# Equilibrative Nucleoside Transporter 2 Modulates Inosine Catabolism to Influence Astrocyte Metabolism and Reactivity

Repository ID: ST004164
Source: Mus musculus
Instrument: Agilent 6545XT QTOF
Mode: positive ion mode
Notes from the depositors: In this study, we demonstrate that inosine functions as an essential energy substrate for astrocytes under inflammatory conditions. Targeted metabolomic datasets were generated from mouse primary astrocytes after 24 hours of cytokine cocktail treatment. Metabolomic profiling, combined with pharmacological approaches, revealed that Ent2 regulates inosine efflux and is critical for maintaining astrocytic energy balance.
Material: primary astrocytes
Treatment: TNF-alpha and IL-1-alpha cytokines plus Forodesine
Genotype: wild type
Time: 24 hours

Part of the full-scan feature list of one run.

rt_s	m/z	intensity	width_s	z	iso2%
457	716.216	4.6e2	4	-	-
457	626.939	3.7e2	3	-	-
457	1030.491	3.7e2	2	-	-
457	730.649	3.6e2	2	-	-
457	182.081	3.5e2	24	-	-
457	869.751	3.4e2	2	-	-
457	156.961	3.0e2	5	-	-
458	721.075	9.8e2	3	-	-
458	1001.496	8.0e2	3	1	-
458	715.355	7.4e2	3	-	-
458	1005.696	6.7e2	2	-	-
458	724.790	6.5e2	4	-	-
458	831.416	5.8e2	2	-	-
458	736.215	5.7e2	3	-	-
458	1030.293	5.6e2	2	-	-
458	626.814	5.2e2	4	-	-
458	721.645	4.7e2	3	-	-
458	1005.895	4.6e2	2	-	-
458	835.416	4.2e2	2	-	-
458	235.060	3.4e2	4	-	-
458	952.633	3.2e2	5	-	-
458	835.251	3.2e2	2	-	-
459	172.181	3.5e2	13	-	-
459	627.065	3.2e2	2	-	-
460	100.076	4.0e2	30	-	-
461	413.264	3.0e2	6	-	-
461	427.376	3.7e2	14	-	-
461	121.040	3.1e2	3	-	-
462	206.653	5.3e2	11	-	-
462	115.076	3.6e2	40	-	-
462	195.122	3.2e2	11	-	-
463	95.060	3.1e2	5	-	-
463	125.071	4.0e2	8	-	-
464	831.090	6.2e2	4	-	-
464	84.045	4.0e2	9	-	-
464	123.055	3.1e2	5	-	-
464	712.077	1.1e3	3	-	-
464	712.506	1.1e3	4	-	-
464	712.649	1.0e3	2	-	-
464	623.445	5.7e2	4	-	-
464	711.932	5.7e2	3	-	-
464	623.194	5.1e2	3	-	-
464	996.903	3.4e2	2	-	-
464	142.122	2.8e2	4	-	-
465	830.754	9.5e2	4	-	-
465	830.587	6.4e2	4	3	-
465	623.319	5.7e2	4	-	-
465	109.064	4.1e2	4	-	-
465	623.570	3.8e2	3	-	-
465	165.054	2.4e2	5	-	-
466	712.794	4.9e2	2	-	-
466	90.111	3.2e2	4	-	-
466	195.138	3.5e2	7	-	-
467	152.070	3.0e2	12	-	-
467	127.075	3.9e2	38	-	-
467	251.982	3.4e2	12	-	-
467	147.168	2.9e2	4	-	-
468	391.284	3.4e2	23	-	-
469	109.065	4.0e2	11	-	-
469	143.117	2.6e2	6	-	-
469	320.875	2.7e2	4	-	-
470	105.954	2.5e2	4	-	-
471	101.060	3.7e2	25	-	-
471	123.055	3.4e2	5	-	-
472	108.080	4.0e2	63	-	-
472	164.929	2.8e2	5	-	-
472	137.097	3.2e2	24	-	-
473	84.045	4.3e2	5	-	-
473	172.181	3.4e2	7	-	-
474	447.344	2.6e2	4	-	-
475	195.122	4.3e2	10	-	-
475	857.670	3.1e2	2	-	-
475	337.141	2.7e2	4	-	-
476	155.070	4.9e2	95	-	-
476	182.082	3.0e2	3	-	-
477	375.098	2.8e2	6	-	-
477	111.080	5.8e2	31	-	-
477	205.035	4.2e2	8	-	-
478	955.075	6.5e2	19	-	-
478	170.118	3.5e2	4	-	-
479	138.951	2.6e2	5	-	-
479	165.054	2.7e2	3	-	-
480	152.070	4.4e2	47	-	-
481	202.105	2.6e2	5	-	-
481	714.644	1.0e3	21	-	-
481	251.982	3.5e2	17	-	-
482	857.471	7.3e2	15	-	-
482	857.571	5.9e2	22	-	-
482	183.102	3.1e2	11	-	-
482	857.171	2.9e2	3	-	-
482	164.929	2.5e2	7	-	-
482	375.097	2.8e2	10	-	-
483	955.187	5.4e2	18	-	-
483	413.265	3.7e2	19	-	-
483	85.065	2.5e2	2	-	-
483	99.099	3.8e2	23	-	-
483	952.186	3.6e2	9	-	-
484	779.794	1.0e3	15	-	-
484	952.967	7.4e2	24	-	-
484	124.076	5.2e2	46	-	-
